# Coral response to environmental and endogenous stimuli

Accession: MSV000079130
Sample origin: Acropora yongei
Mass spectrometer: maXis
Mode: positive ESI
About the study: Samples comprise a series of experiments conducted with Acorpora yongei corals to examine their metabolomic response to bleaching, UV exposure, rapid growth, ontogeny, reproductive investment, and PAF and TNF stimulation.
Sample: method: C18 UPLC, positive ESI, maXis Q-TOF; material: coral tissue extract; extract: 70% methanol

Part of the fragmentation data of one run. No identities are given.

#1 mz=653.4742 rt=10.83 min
Mass | 107.9622 | 130.9893 | 133.0932 | 158.9633 | 158.9865 | 176.0403 | 200.9445 | 201.9566 | 216.9193 | 226.9503 | 228.1044 | 243.9420 | 249.1614 | 268.9568 | 294.9315 | 306.2553 | 336.9323 | 362.9158 | 381.2421 | 385.8529 | 424.8685 | 472.9092 | 498.9103 | 531.4523 | 533.8453 | 536.4326 | 559.3975 | 584.4351 | 587.4942 | 609.4507 | 619.4502 | 650.4341 | 651.4022 | 651.4978 | 651.7697 | 651.9730
abundance | 26 | 26 | 26 | 66 | 32 | 33 | 31 | 25 | 27 | 100 | 27 | 49 | 25 | 32 | 35 | 25 | 28 | 32 | 32 | 33 | 26 | 29 | 29 | 29 | 27 | 30 | 30 | 30 | 32 | 30 | 25 | 25 | 33 | 39 | 26 | 39

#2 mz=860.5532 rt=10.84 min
Mass | 147.9868 | 158.9640 | 184.0752 | 226.9491 | 265.9486 | 305.2114 | 309.1983 | 336.9140 | 362.9155 | 370.9145 | 379.9104 | 430.9110 | 447.9025 | 456.8380 | 462.3631 | 469.9203 | 472.9155 | 495.5554 | 497.3823 | 505.3365 | 514.8744 | 549.1367 | 575.6065 | 676.8516 | 725.5220 | 731.4719 | 790.5620 | 791.5637 | 791.6124 | 791.9071 | 792.5903 | 793.5876 | 814.4158 | 818.6129 | 843.4827 | 857.7523
abundance | 16 | 29 | 15 | 100 | 15 | 14 | 19 | 17 | 15 | 14 | 14 | 24 | 24 | 15 | 15 | 16 | 17 | 14 | 14 | 14 | 15 | 21 | 14 | 17 | 14 | 17 | 32 | 58 | 18 | 15 | 54 | 42 | 20 | 14 | 20 | 15

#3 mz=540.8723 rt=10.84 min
Mass | 123.0370 | 129.9855 | 135.0010 | 150.1274 | 158.9638 | 197.9773 | 200.9525 | 200.9849 | 201.9566 | 219.1321 | 226.9476 | 243.9460 | 265.9689 | 270.9776 | 294.9383 | 299.1263 | 387.2067 | 407.2356 | 407.8423 | 484.3532 | 519.4999 | 535.7369 | 538.3703 | 538.6013
abundance | 8 | 9 | 9 | 8 | 10 | 7 | 100 | 11 | 11 | 7 | 18 | 9 | 8 | 9 | 7 | 8 | 8 | 7 | 6 | 5 | 9 | 6 | 7 | 9

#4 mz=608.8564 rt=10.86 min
Mass | 111.0635 | 123.0771 | 130.9965 | 132.9857 | 158.9618 | 181.1257 | 193.0857 | 197.9751 | 200.9518 | 226.9496 | 230.9301 | 238.0765 | 239.9595 | 250.1589 | 264.2005 | 265.9582 | 266.9735 | 268.0575 | 268.9406 | 269.9801 | 270.9737 | 300.2330 | 334.8506 | 336.9256 | 341.0407 | 362.9254 | 378.9772 | 448.0555 | 508.1738 | 511.3551 | 541.4285 | 543.4216 | 573.3995 | 605.4598 | 605.5434 | 606.4473
abundance | 11 | 6 | 8 | 10 | 6 | 6 | 9 | 6 | 100 | 18 | 10 | 6 | 9 | 7 | 7 | 26 | 9 | 6 | 11 | 6 | 14 | 6 | 6 | 20 | 8 | 9 | 6 | 6 | 9 | 7 | 8 | 7 | 8 | 6 | 6 | 11

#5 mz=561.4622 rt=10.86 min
Mass | 135.0083 | 158.9658 | 162.9358 | 185.0491 | 188.0117 | 195.0708 | 200.9488 | 201.9543 | 202.9539 | 216.9202 | 218.9295 | 221.1465 | 226.9534 | 284.8352 | 284.8990 | 285.9346 | 294.9426 | 336.9308 | 349.2077 | 357.1666 | 391.2794 | 413.3358 | 419.3498 | 425.0133 | 438.9399 | 462.4200 | 484.8058 | 491.2687 | 516.3762 | 519.2474 | 537.3703 | 538.8845 | 554.9363 | 558.4641 | 559.3332 | 559.4696
abundance | 11 | 28 | 12 | 9 | 10 | 11 | 9 | 15 | 15 | 36 | 13 | 19 | 33 | 14 | 12 | 9 | 12 | 12 | 11 | 13 | 16 | 15 | 13 | 10 | 14 | 17 | 13 | 13 | 11 | 12 | 15 | 21 | 8 | 17 | 13 | 100

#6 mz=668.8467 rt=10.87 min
Mass | 200.9516 | 226.9514 | 227.9608 | 244.9143 | 277.1359 | 306.8834 | 362.9313 | 378.9075 | 379.9163 | 396.8855 | 430.9226 | 432.9273 | 433.4202 | 434.9172 | 436.2463 | 447.8828 | 460.9276 | 462.8781 | 465.2300 | 469.3272 | 471.3774 | 493.1187 | 498.8993 | 530.8667 | 531.4767 | 533.4406 | 535.1627 | 541.7897 | 562.4958 | 584.4800 | 594.8460 | 597.4113 | 599.4638 | 600.4996 | 601.4769 | 634.8683
abundance | 21 | 100 | 21 | 19 | 16 | 15 | 27 | 16 | 16 | 22 | 28 | 18 | 14 | 17 | 14 | 18 | 17 | 16 | 21 | 15 | 16 | 17 | 14 | 15 | 17 | 15 | 14 | 20 | 21 | 14 | 14 | 16 | 29 | 15 | 29 | 51

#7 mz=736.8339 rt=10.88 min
Mass | 158.9651 | 226.9515 | 227.2128 | 294.9419 | 295.9375 | 336.9435 | 362.9189 | 378.8913 | 398.8299 | 404.9260 | 430.9099 | 431.9126 | 447.8988 | 463.8882 | 464.8789 | 469.9345 | 472.8987 | 477.3755 | 494.8783 | 499.8715 | 502.8437 | 504.9076 | 531.8704 | 537.1663 | 566.8917 | 595.4421 | 602.5094 | 605.8946 | 634.8713 | 641.4568 | 651.4859 | 669.5354 | 672.4739 | 691.5057 | 702.8472 | 733.4242
abundance | 36 | 100 | 15 | 21 | 14 | 16 | 54 | 14 | 15 | 14 | 39 | 14 | 19 | 20 | 18 | 14 | 24 | 14 | 20 | 14 | 16 | 23 | 15 | 14 | 25 | 14 | 14 | 15 | 25 | 15 | 19 | 19 | 15 | 19 | 25 | 14

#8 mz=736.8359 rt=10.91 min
Mass | 150.1251 | 158.9643 | 170.9681 | 226.9481 | 227.9483 | 232.8996 | 365.1383 | 396.9060 | 401.2539 | 430.9147 | 431.2014 | 449.3487 | 452.1712 | 461.9313 | 462.8654 | 468.3308 | 483.3817 | 498.9076 | 498.9214 | 530.8587 | 584.5029 | 597.4542 | 598.4858 | 603.3596 | 625.8718 | 634.8958 | 638.8535 | 641.8448 | 653.5497 | 671.3182 | 675.4807 | 690.8777 | 702.8580 | 703.8903 | 705.8505 | 733.4922
abundance | 14 | 14 | 17 | 100 | 14 | 13 | 17 | 21 | 13 | 22 | 14 | 15 | 19 | 14 | 13 | 14 | 16 | 14 | 28 | 16 | 13 | 13 | 15 | 15 | 13 | 17 | 15 | 15 | 18 | 13 | 13 | 15 | 26 | 13 | 16 | 18

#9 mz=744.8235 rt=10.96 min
Mass | 150.1412 | 184.0784 | 200.9490 | 226.9472 | 242.9230 | 265.9548 | 267.9607 | 283.0153 | 294.9352 | 333.9401 | 336.9280 | 337.9357 | 355.2142 | 362.9184 | 386.1831 | 404.9125 | 404.9834 | 430.9063 | 469.9259 | 472.9018 | 473.9159 | 480.8791 | 498.8978 | 499.8993 | 511.9180 | 515.8907 | 540.8959 | 566.8703 | 588.5815 | 601.4703 | 608.8723 | 648.9037 | 651.8525 | 681.4741 | 706.6235 | 744.8192
abundance | 15 | 21 | 16 | 100 | 15 | 15 | 20 | 13 | 16 | 26 | 28 | 13 | 17 | 32 | 21 | 15 | 19 | 17 | 22 | 58 | 15 | 19 | 14 | 15 | 18 | 20 | 21 | 14 | 16 | 14 | 20 | 17 | 18 | 16 | 15 | 18

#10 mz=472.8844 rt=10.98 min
Mass | 123.1143 | 129.9845 | 158.9700 | 197.9717 | 200.9518 | 226.9499 | 227.9541 | 242.9275 | 246.1080 | 265.9557 | 270.9811 | 273.0718 | 362.9547 | 379.8950 | 415.2832 | 436.7649 | 469.3303 | 469.8219 | 470.3311 | 470.4778 | 471.0608 | 471.3189
abundance | 14 | 11 | 15 | 10 | 100 | 21 | 14 | 14 | 12 | 13 | 9 | 10 | 8 | 9 | 9 | 11 | 5 | 8 | 4 | 7 | 8 | 19

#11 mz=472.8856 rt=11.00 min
Mass | 129.9893 | 130.9918 | 135.0012 | 136.0043 | 158.9629 | 172.1177 | 197.0826 | 197.9720 | 198.9561 | 200.9518 | 201.9538 | 203.0926 | 226.9456 | 228.9501 | 265.9613 | 268.9441 | 313.2680 | 319.1923 | 336.9438 | 337.0570 | 337.9272 | 361.2738 | 367.0693 | 379.9188 | 387.2112 | 402.2675 | 403.2660 | 407.2415 | 410.2983 | 426.3760 | 470.0556 | 471.3273
abundance | 11 | 11 | 8 | 12 | 13 | 9 | 9 | 9 | 10 | 100 | 8 | 9 | 19 | 9 | 11 | 8 | 9 | 10 | 3 | 8 | 7 | 4 | 7 | 9 | 8 | 10 | 8 | 12 | 8 | 7 | 9 | 11

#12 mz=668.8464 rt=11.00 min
Mass | 163.1313 | 197.9748 | 216.9197 | 226.9527 | 227.9575 | 243.2754 | 285.2784 | 294.9288 | 308.8875 | 327.0374 | 334.1258 | 336.9328 | 340.2322 | 359.2151 | 362.9296 | 393.2932 | 394.8814 | 430.9145 | 431.3464 | 462.8647 | 465.2211 | 476.3719 | 498.9000 | 502.8708 | 508.4379 | 511.4445 | 544.8553 | 566.8887 | 567.8823 | 602.4854 | 623.4400 | 634.8636 | 634.9022 | 665.4693 | 665.5622 | 666.4393
abundance | 12 | 17 | 12 | 100 | 14 | 10 | 9 | 10 | 10 | 9 | 14 | 13 | 12 | 9 | 29 | 11 | 11 | 54 | 10 | 11 | 13 | 12 | 18 | 10 | 12 | 10 | 11 | 21 | 12 | 9 | 10 | 15 | 11 | 11 | 30 | 10

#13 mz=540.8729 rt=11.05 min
Mass | 117.0281 | 134.9961 | 144.9854 | 158.9624 | 197.9730 | 200.9520 | 201.9505 | 202.0976 | 202.9557 | 226.9477 | 243.9361 | 265.9600 | 266.0398 | 266.9624 | 267.9486 | 270.9779 | 273.1797 | 282.2935 | 294.0053 | 295.1667 | 295.2317 | 296.2310 | 336.8402 | 336.9248 | 339.1672 | 401.9427 | 404.9152 | 407.2789 | 414.2527 | 434.8860 | 446.9039 | 447.8889 | 473.3214 | 497.3813 | 500.4218 | 538.6185
abundance | 11 | 13 | 12 | 13 | 11 | 100 | 5 | 5 | 15 | 23 | 11 | 28 | 4 | 6 | 16 | 32 | 18 | 11 | 9 | 11 | 14 | 9 | 11 | 44 | 11 | 9 | 20 | 8 | 13 | 14 | 12 | 7 | 10 | 15 | 9 | 13

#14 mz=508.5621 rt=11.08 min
Mass | 123.0439 | 135.0036 | 140.0798 | 174.9360 | 200.9486 | 226.9479 | 242.2863 | 279.1536 | 302.2084 | 319.1782 | 334.0204 | 371.1664 | 373.1646 | 374.2688 | 375.9301 | 378.1985 | 380.8660 | 473.3969 | 504.0945 | 506.5282 | 506.5640
abundance | 40 | 70 | 87 | 100 | 64 | 100 | 99 | 63 | 64 | 61 | 49 | 91 | 63 | 84 | 66 | 40 | 51 | 41 | 50 | 73 | 61

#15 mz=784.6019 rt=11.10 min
Mass | 149.1321 | 158.9666 | 165.1558 | 200.9526 | 207.2088 | 222.2427 | 226.9508 | 265.9550 | 276.2657 | 277.2728 | 294.2660 | 310.9280 | 328.3212 | 329.3197 | 362.9277 | 366.3360 | 370.3434 | 404.9178 | 424.3716 | 447.9066 | 574.5556 | 577.5622 | 586.5453 | 587.5530 | 588.5611 | 588.6827 | 604.5712 | 605.5103 | 605.5651 | 617.5114 | 685.6679 | 696.4871 | 723.5170 | 766.6049 | 767.2767 | 767.6249
abundance | 18 | 15 | 16 | 16 | 15 | 17 | 57 | 21 | 99 | 17 | 16 | 23 | 48 | 24 | 27 | 35 | 15 | 20 | 36 | 28 | 18 | 16 | 100 | 33 | 49 | 18 | 57 | 15 | 23 | 17 | 15 | 17 | 20 | 43 | 17 | 28

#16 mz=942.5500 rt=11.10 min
Mass | 135.0036 | 158.9659 | 159.0069 | 226.9508 | 265.9565 | 294.9364 | 362.9313 | 394.1622 | 405.2549 | 430.9133 | 431.9194 | 463.8802 | 469.9278 | 498.9057 | 566.8904 | 570.5006 | 600.4650 | 605.8884 | 614.4293 | 640.8478 | 661.8187 | 670.3552 | 671.8297 | 674.8921 | 695.8465 | 702.8591 | 702.9781 | 727.5459 | 757.5065 | 766.7861 | 805.5706 | 806.6102 | 807.6149 | 808.6261 | 844.8144 | 924.4673
abundance | 13 | 11 | 9 | 45 | 18 | 10 | 26 | 10 | 10 | 17 | 9 | 9 | 9 | 17 | 15 | 10 | 10 | 9 | 9 | 11 | 9 | 10 | 10 | 9 | 9 | 10 | 11 | 9 | 9 | 9 | 10 | 100 | 41 | 22 | 10 | 9

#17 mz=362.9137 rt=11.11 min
Mass | 90.9755 | 158.9630 | 159.9657 | 226.9517 | 227.9467 | 229.7501 | 230.0564 | 232.0666 | 237.1051 | 240.0584 | 241.0531 | 242.0521 | 344.2427
abundance | 52 | 100 | 19 | 31 | 18 | 12 | 22 | 11 | 13 | 19 | 12 | 15 | 15

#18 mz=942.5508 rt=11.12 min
Mass | 158.9629 | 226.9487 | 227.1932 | 242.9292 | 265.9576 | 270.9858 | 294.9314 | 336.9193 | 362.9216 | 378.8886 | 386.9381 | 430.9108 | 431.9257 | 432.9028 | 464.8757 | 464.9143 | 499.9080 | 531.8759 | 537.9136 | 566.8760 | 566.9222 | 573.1753 | 598.8519 | 604.8474 | 605.9050 | 621.4393 | 680.3780 | 680.8453 | 690.7213 | 702.8429 | 770.8660 | 806.6091 | 807.6153 | 808.6107 | 817.8850 | 838.8338
abundance | 15 | 69 | 13 | 13 | 12 | 16 | 12 | 13 | 25 | 13 | 18 | 38 | 11 | 12 | 23 | 11 | 17 | 13 | 16 | 21 | 17 | 12 | 14 | 14 | 11 | 12 | 11 | 14 | 14 | 13 | 16 | 100 | 42 | 19 | 12 | 13

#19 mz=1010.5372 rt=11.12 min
Mass | 159.9657 | 200.9498 | 216.9356 | 221.1801 | 226.9488 | 242.9292 | 268.9290 | 294.9331 | 361.4413 | 362.9315 | 388.8313 | 406.9601 | 430.9048 | 431.8972 | 437.1783 | 442.2319 | 472.9041 | 498.9029 | 566.8905 | 582.8738 | 594.3458 | 605.9002 | 635.8698 | 640.4296 | 684.2769 | 743.8959 | 769.3280 | 785.5921 | 805.4568 | 806.6085 | 807.6099 | 809.8287 | 815.5759 | 850.2595 | 869.5409 | 939.7955
abundance | 21 | 14 | 16 | 16 | 100 | 15 | 15 | 19 | 17 | 32 | 14 | 22 | 40 | 16 | 14 | 14 | 20 | 27 | 14 | 15 | 15 | 15 | 17 | 14 | 18 | 14 | 20 | 18 | 16 | 67 | 46 | 15 | 20 | 15 | 14 | 16

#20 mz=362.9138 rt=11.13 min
Mass | 90.9763 | 151.0542 | 158.9619 | 158.9902 | 159.9628 | 161.0646 | 185.8899 | 226.9491 | 230.0588 | 232.0569 | 240.0621 | 317.2437 | 358.9891 | 360.6652 | 361.1870 | 361.3875
abundance | 35 | 8 | 100 | 19 | 12 | 13 | 13 | 26 | 12 | 21 | 16 | 10 | 5 | 8 | 10 | 6

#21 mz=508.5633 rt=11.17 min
Mass | 108.9443 | 135.0075 | 135.0538 | 158.9684 | 176.9758 | 211.0932 | 216.9275 | 226.9523 | 242.2758 | 242.9381 | 250.9482 | 256.2949 | 257.2931 | 300.8937 | 366.8922 | 443.3891 | 447.3328 | 456.8452 | 475.2975 | 504.3513 | 506.1809 | 506.2302 | 506.4182 | 506.4720
abundance | 74 | 71 | 91 | 57 | 70 | 79 | 77 | 66 | 76 | 87 | 57 | 63 | 77 | 94 | 63 | 53 | 86 | 40 | 27 | 30 | 39 | 33 | 100 | 27

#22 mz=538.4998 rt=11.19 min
Mass | 95.0829 | 109.0960 | 129.9907 | 158.9609 | 170.9622 | 171.0013 | 191.1757 | 197.9683 | 200.9498 | 209.1575 | 217.1181 | 221.2281 | 226.9470 | 252.2676 | 253.2647 | 256.2694 | 263.1971 | 264.2670 | 264.3252 | 265.2438 | 265.2716 | 265.9552 | 266.2701 | 282.2770 | 283.2806 | 301.2114 | 312.1264 | 336.9349 | 354.1508 | 415.2576 | 460.8097 | 469.4022 | 490.4810 | 496.3606 | 502.5160 | 503.4890
abundance | 5 | 6 | 5 | 5 | 6 | 5 | 5 | 5 | 24 | 4 | 6 | 4 | 12 | 18 | 8 | 5 | 3 | 100 | 3 | 5 | 6 | 4 | 5 | 35 | 3 | 5 | 4 | 9 | 7 | 4 | 3 | 4 | 4 | 3 | 4 | 4

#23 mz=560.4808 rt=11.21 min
Mass | 90.9733 | 135.0095 | 158.9617 | 200.9471 | 203.1791 | 216.9191 | 218.9167 | 219.0513 | 226.9487 | 247.8956 | 252.8648 | 265.9512 | 285.1049 | 285.1822 | 285.2259 | 285.9322 | 301.2141 | 337.0107 | 345.1665 | 352.8925 | 353.0907 | 357.9727 | 374.9979 | 413.1705 | 471.2610 | 511.3867 | 520.2457 | 555.8228 | 557.4442 | 558.4628
abundance | 52 | 17 | 100 | 24 | 34 | 48 | 36 | 40 | 72 | 59 | 49 | 33 | 20 | 28 | 35 | 33 | 37 | 24 | 28 | 25 | 23 | 58 | 42 | 43 | 28 | 37 | 29 | 25 | 50 | 39

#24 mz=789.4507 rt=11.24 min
Mass | 158.9599 | 226.9522 | 228.9585 | 249.0323 | 294.9414 | 295.9368 | 325.2379 | 352.9090 | 353.2493 | 362.9200 | 362.9467 | 378.9161 | 408.2559 | 422.8767 | 430.9140 | 472.8972 | 510.5613 | 532.8749 | 540.8796 | 553.3179 | 562.2859 | 563.4626 | 564.4722 | 565.4751 | 566.8954 | 574.5272 | 579.3409 | 583.4822 | 718.5266 | 731.5071 | 732.4980 | 733.5142 | 745.3658 | 768.5315 | 787.4210 | 787.6946
abundance | 33 | 100 | 13 | 13 | 23 | 13 | 16 | 15 | 14 | 13 | 26 | 30 | 15 | 15 | 39 | 13 | 14 | 13 | 26 | 15 | 13 | 47 | 31 | 15 | 21 | 14 | 15 | 14 | 13 | 27 | 13 | 14 | 19 | 14 | 13 | 14

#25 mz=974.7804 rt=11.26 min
Mass | 158.9591 | 200.9513 | 217.1044 | 226.9476 | 294.9365 | 295.9376 | 353.1044 | 362.9246 | 391.3262 | 422.9883 | 430.9117 | 431.9241 | 431.9748 | 435.5145 | 498.8979 | 498.9616 | 512.3539 | 515.8757 | 553.3006 | 561.4949 | 566.8932 | 567.3719 | 567.9110 | 568.9232 | 570.9138 | 634.8756 | 635.8767 | 702.8547 | 703.8867 | 770.8326 | 770.8722 | 784.5775 | 838.8194 | 839.4083 | 841.3583 | 907.5235
abundance | 15 | 13 | 17 | 87 | 20 | 21 | 11 | 69 | 14 | 11 | 100 | 31 | 14 | 12 | 34 | 19 | 14 | 13 | 13 | 13 | 77 | 11 | 13 | 14 | 13 | 45 | 14 | 34 | 11 | 13 | 15 | 13 | 17 | 18 | 13 | 12

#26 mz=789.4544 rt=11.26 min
Mass | 107.9645 | 129.9892 | 158.9629 | 184.0716 | 226.9508 | 228.9561 | 341.0513 | 349.3039 | 353.2578 | 362.9282 | 378.9014 | 379.9089 | 380.9668 | 389.2660 | 391.0467 | 395.8984 | 430.9099 | 431.9252 | 446.9182 | 447.2758 | 447.9054 | 448.9273 | 488.8802 | 498.9133 | 514.8752 | 516.9998 | 563.4587 | 563.5718 | 564.4711 | 565.4679 | 579.2800 | 586.5548 | 617.4566 | 731.4900 | 732.5012 | 744.8546
abundance | 14 | 12 | 22 | 12 | 100 | 12 | 13 | 11 | 12 | 18 | 13 | 34 | 11 | 17 | 11 | 11 | 13 | 12 | 12 | 12 | 30 | 12 | 11 | 23 | 13 | 13 | 33 | 15 | 32 | 13 | 11 | 12 | 14 | 44 | 22 | 19

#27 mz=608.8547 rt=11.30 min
Mass | 130.9883 | 158.9625 | 197.9814 | 200.9510 | 201.9551 | 202.9519 | 226.9453 | 227.9494 | 265.9592 | 271.9790 | 294.9217 | 336.9274 | 337.9315 | 338.9529 | 346.2946 | 352.2491 | 362.9205 | 363.1719 | 366.9135 | 371.9665 | 379.9154 | 404.9143 | 405.9124 | 429.3319 | 431.9089 | 447.9216 | 472.9087 | 494.8387 | 514.8724 | 532.4582 | 539.2117 | 547.3991 | 566.4382 | 575.4637 | 589.4547 | 605.4606
abundance | 14 | 27 | 15 | 78 | 15 | 14 | 44 | 16 | 45 | 16 | 15 | 100 | 28 | 17 | 14 | 15 | 19 | 14 | 13 | 16 | 14 | 39 | 24 | 14 | 14 | 18 | 23 | 13 | 17 | 14 | 18 | 13 | 14 | 16 | 13 | 14

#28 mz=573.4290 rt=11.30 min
Mass | 158.9540 | 200.9580 | 216.9177 | 226.9480 | 243.9473 | 244.9461 | 265.9604 | 270.9592 | 272.0381 | 291.1852 | 322.1974 | 333.2249 | 336.9225 | 350.2202 | 371.1724 | 447.8950 | 461.3503 | 487.3545 | 487.3853 | 506.3085 | 571.3189 | 571.4032 | 571.4761
abundance | 35 | 40 | 37 | 100 | 48 | 38 | 31 | 40 | 28 | 36 | 28 | 33 | 42 | 39 | 44 | 44 | 37 | 46 | 44 | 23 | 33 | 35 | 43

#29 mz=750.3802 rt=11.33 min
Mass | 135.0103 | 158.9622 | 160.8136 | 184.0719 | 226.9486 | 227.9603 | 265.9652 | 270.9942 | 271.9845 | 287.2244 | 311.9272 | 312.0432 | 362.9209 | 375.9297 | 389.2971 | 413.1368 | 421.9041 | 430.9163 | 431.9084 | 503.3972 | 543.0123 | 548.3865 | 581.4612 | 608.8924 | 618.4952 | 624.8267 | 662.8256 | 684.3441 | 684.5627 | 685.6671 | 704.4554 | 709.3765 | 710.3786 | 711.3851 | 712.3889 | 747.6100
abundance | 9 | 12 | 6 | 11 | 50 | 6 | 7 | 7 | 7 | 6 | 7 | 8 | 12 | 7 | 7 | 7 | 9 | 9 | 7 | 8 | 7 | 9 | 7 | 8 | 6 | 7 | 7 | 9 | 9 | 6 | 7 | 100 | 38 | 35 | 20 | 7

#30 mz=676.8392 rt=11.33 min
Mass | 158.9690 | 200.9578 | 207.8766 | 226.9507 | 226.9878 | 229.2693 | 242.9339 | 265.9639 | 270.9745 | 308.0833 | 309.1251 | 319.2348 | 333.9473 | 336.9250 | 337.9229 | 347.2684 | 350.9199 | 362.9275 | 401.9459 | 404.9163 | 430.9142 | 469.9262 | 470.9229 | 472.9027 | 474.3755 | 474.9436 | 498.9196 | 540.8855 | 569.8821 | 608.4887 | 608.8618 | 609.4795 | 611.4561 | 641.5422 | 657.5165 | 674.5762
abundance | 16 | 21 | 16 | 61 | 15 | 17 | 17 | 47 | 15 | 16 | 18 | 21 | 15 | 100 | 22 | 19 | 18 | 52 | 37 | 61 | 17 | 18 | 17 | 26 | 17 | 19 | 18 | 18 | 24 | 17 | 24 | 18 | 17 | 25 | 27 | 15

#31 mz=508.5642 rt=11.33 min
Mass | 129.9846 | 140.9572 | 158.9634 | 172.9515 | 192.1903 | 193.0770 | 226.9417 | 239.9868 | 243.9369 | 268.2981 | 273.0720 | 302.2081 | 334.2711 | 337.1993 | 363.7858 | 371.1525 | 391.2826 | 425.1479 | 437.1937 | 439.2309 | 449.3235 | 470.7761 | 473.2795 | 503.0891 | 505.1401 | 505.1893 | 505.3369 | 505.8918 | 506.4201 | 506.8143
abundance | 73 | 46 | 100 | 49 | 55 | 24 | 73 | 62 | 72 | 36 | 19 | 28 | 41 | 68 | 48 | 65 | 59 | 44 | 62 | 48 | 46 | 72 | 64 | 34 | 20 | 27 | 49 | 51 | 56 | 36

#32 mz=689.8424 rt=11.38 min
Mass | 158.9620 | 159.9758 | 161.0827 | 200.9518 | 200.9781 | 216.9188 | 226.9484 | 242.9168 | 243.9477 | 265.9564 | 266.9615 | 270.9858 | 279.1049 | 284.9085 | 291.1211 | 294.9395 | 336.9231 | 337.9210 | 340.0425 | 352.8989 | 362.9246 | 399.1134 | 401.9373 | 404.9037 | 420.8839 | 430.9156 | 447.8957 | 472.9431 | 540.8821 | 568.3780 | 587.5101 | 605.4545 | 630.4865 | 662.8378 | 686.4313 | 687.5659
abundance | 25 | 14 | 15 | 15 | 14 | 32 | 100 | 24 | 11 | 18 | 11 | 16 | 21 | 15 | 12 | 33 | 47 | 12 | 16 | 16 | 28 | 11 | 12 | 16 | 16 | 12 | 18 | 11 | 19 | 15 | 12 | 13 | 13 | 13 | 22 | 13

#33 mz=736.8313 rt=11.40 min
Mass | 91.9803 | 158.9621 | 200.9612 | 217.1000 | 226.9514 | 227.9549 | 269.1904 | 290.1780 | 294.1409 | 294.9348 | 327.9138 | 362.9246 | 381.2867 | 430.9068 | 431.9181 | 447.8875 | 457.3589 | 462.8871 | 463.8673 | 464.0654 | 469.9142 | 498.9022 | 530.8578 | 566.8869 | 567.0222 | 567.8802 | 597.5138 | 605.5136 | 634.8751 | 660.8363 | 682.1810 | 702.8647 | 703.8947 | 713.0182 | 718.8384 | 733.5500
abundance | 19 | 34 | 10 | 18 | 100 | 11 | 14 | 13 | 12 | 21 | 14 | 49 | 11 | 38 | 28 | 13 | 13 | 14 | 11 | 12 | 13 | 23 | 12 | 15 | 11 | 16 | 15 | 14 | 25 | 16 | 15 | 26 | 11 | 11 | 13 | 12

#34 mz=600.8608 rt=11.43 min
Mass | 150.1297 | 158.9658 | 200.9648 | 201.9648 | 214.9450 | 216.9190 | 223.1596 | 226.9496 | 227.9538 | 228.9554 | 238.1246 | 294.9432 | 302.2462 | 303.2358 | 327.8863 | 331.2245 | 336.9171 | 362.9293 | 394.8848 | 395.8893 | 430.9102 | 431.9322 | 434.8780 | 438.1920 | 463.8785 | 486.3299 | 490.4156 | 498.8935 | 499.9048 | 502.4810 | 536.3258 | 567.9088 | 570.8599 | 586.5049 | 597.3604 | 598.3871
abundance | 12 | 15 | 12 | 12 | 12 | 11 | 10 | 100 | 11 | 14 | 10 | 11 | 18 | 13 | 12 | 10 | 12 | 39 | 12 | 12 | 55 | 15 | 13 | 13 | 12 | 14 | 11 | 18 | 14 | 12 | 11 | 19 | 12 | 13 | 12 | 13

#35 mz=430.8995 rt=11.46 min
Mass | 90.9882 | 158.9137 | 158.9852 | 159.9893 | 160.9903 | 161.2075 | 176.9960 | 184.9124 | 189.1667 | 209.1043 | 217.1729 | 226.9823 | 227.9894 | 251.0034 | 294.9836 | 295.9791 | 305.2060 | 333.3218 | 362.2898 | 387.3203 | 429.3589
abundance | 16 | 7 | 100 | 5 | 5 | 6 | 5 | 4 | 6 | 6 | 5 | 26 | 4 | 3 | 6 | 4 | 3 | 3 | 6 | 4 | 4

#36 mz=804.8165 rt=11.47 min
Mass | 90.9886 | 158.9868 | 198.9840 | 205.1115 | 226.9833 | 227.9866 | 362.9785 | 393.0602 | 400.3144 | 401.9966 | 409.2679 | 430.9709 | 461.9793 | 465.9448 | 498.9767 | 520.5585 | 566.9584 | 600.9279 | 605.6566 | 626.1243 | 634.9653 | 634.9982 | 635.9587 | 635.9938 | 663.9456 | 671.1344 | 699.9029 | 702.9425 | 703.9896 | 744.9616 | 770.9659 | 771.0214 | 771.0822 | 800.6743 | 801.6264 | 801.7729
abundance | 13 | 23 | 19 | 14 | 100 | 13 | 45 | 14 | 19 | 11 | 14 | 65 | 16 | 14 | 18 | 17 | 24 | 13 | 14 | 11 | 27 | 12 | 20 | 12 | 12 | 14 | 14 | 21 | 11 | 13 | 22 | 12 | 13 | 11 | 17 | 16

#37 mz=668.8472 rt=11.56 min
Mass | 158.9638 | 159.9681 | 200.9501 | 226.9519 | 252.9699 | 257.0409 | 294.9500 | 362.9348 | 363.9294 | 364.9362 | 381.1835 | 381.9377 | 393.2923 | 394.9003 | 398.3445 | 420.8823 | 430.9165 | 451.8662 | 464.8828 | 498.9065 | 499.9068 | 501.9513 | 518.0859 | 533.4409 | 534.4344 | 551.2892 | 561.2164 | 566.8917 | 572.9268 | 579.8932 | 601.4812 | 629.8116 | 634.9009 | 641.1699 | 641.8453 | 665.4122
abundance | 12 | 10 | 13 | 100 | 9 | 15 | 20 | 41 | 12 | 10 | 10 | 10 | 8 | 12 | 15 | 8 | 50 | 10 | 8 | 9 | 9 | 10 | 10 | 11 | 10 | 9 | 12 | 16 | 12 | 9 | 8 | 12 | 12 | 9 | 14 | 12

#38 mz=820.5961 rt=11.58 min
Mass | 158.9646 | 184.0681 | 211.0949 | 219.1008 | 226.9513 | 231.0244 | 265.9707 | 276.9742 | 294.9467 | 310.9241 | 311.9320 | 364.0569 | 364.9194 | 388.1335 | 404.9197 | 410.0700 | 410.8482 | 412.8636 | 420.9009 | 429.3539 | 430.9145 | 459.9252 | 465.3616 | 491.8788 | 498.9129 | 536.4262 | 598.8391 | 600.8424 | 624.8443 | 634.8785 | 672.4095 | 673.8812 | 759.4984 | 760.5573 | 795.5276 | 817.5940
abundance | 22 | 19 | 23 | 21 | 100 | 19 | 21 | 20 | 19 | 19 | 21 | 20 | 22 | 18 | 23 | 18 | 17 | 20 | 21 | 17 | 20 | 20 | 22 | 17 | 18 | 17 | 21 | 25 | 18 | 22 | 17 | 17 | 18 | 21 | 18 | 23

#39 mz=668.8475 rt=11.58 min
Mass | 132.9974 | 158.9644 | 226.9506 | 227.1027 | 261.9802 | 283.2661 | 294.9435 | 325.8806 | 326.8982 | 332.9276 | 336.9449 | 362.9313 | 364.9270 | 393.2996 | 405.9255 | 428.0476 | 430.9160 | 432.9107 | 446.9114 | 461.0441 | 464.8851 | 465.2156 | 467.0417 | 498.9016 | 499.8998 | 533.4205 | 533.4586 | 537.9299 | 548.8877 | 566.8736 | 569.4998 | 570.9825 | 589.8391 | 622.3098 | 634.8735 | 666.3492
abundance | 17 | 39 | 100 | 12 | 13 | 15 | 30 | 14 | 19 | 16 | 12 | 56 | 23 | 14 | 12 | 16 | 68 | 21 | 12 | 12 | 13 | 13 | 12 | 38 | 14 | 16 | 12 | 17 | 14 | 33 | 14 | 15 | 24 | 19 | 24 | 13

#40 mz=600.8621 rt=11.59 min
Mass | 158.9632 | 159.9675 | 200.9464 | 217.1609 | 226.9528 | 227.9553 | 227.9793 | 228.9600 | 232.9036 | 242.9226 | 270.9724 | 294.9403 | 336.9295 | 339.0781 | 362.9251 | 362.9641 | 366.9028 | 395.0133 | 396.9063 | 397.2315 | 430.9128 | 445.3813 | 463.7016 | 465.2187 | 498.9051 | 505.8537 | 515.4417 | 533.4521 | 533.4703 | 534.4695 | 555.4160 | 555.4488 | 561.4828 | 568.8683 | 579.2152 | 598.4009
abundance | 13 | 13 | 7 | 9 | 100 | 7 | 10 | 9 | 11 | 8 | 10 | 22 | 10 | 7 | 27 | 7 | 9 | 12 | 13 | 9 | 33 | 12 | 9 | 9 | 19 | 8 | 11 | 9 | 8 | 8 | 10 | 11 | 8 | 8 | 9 | 12
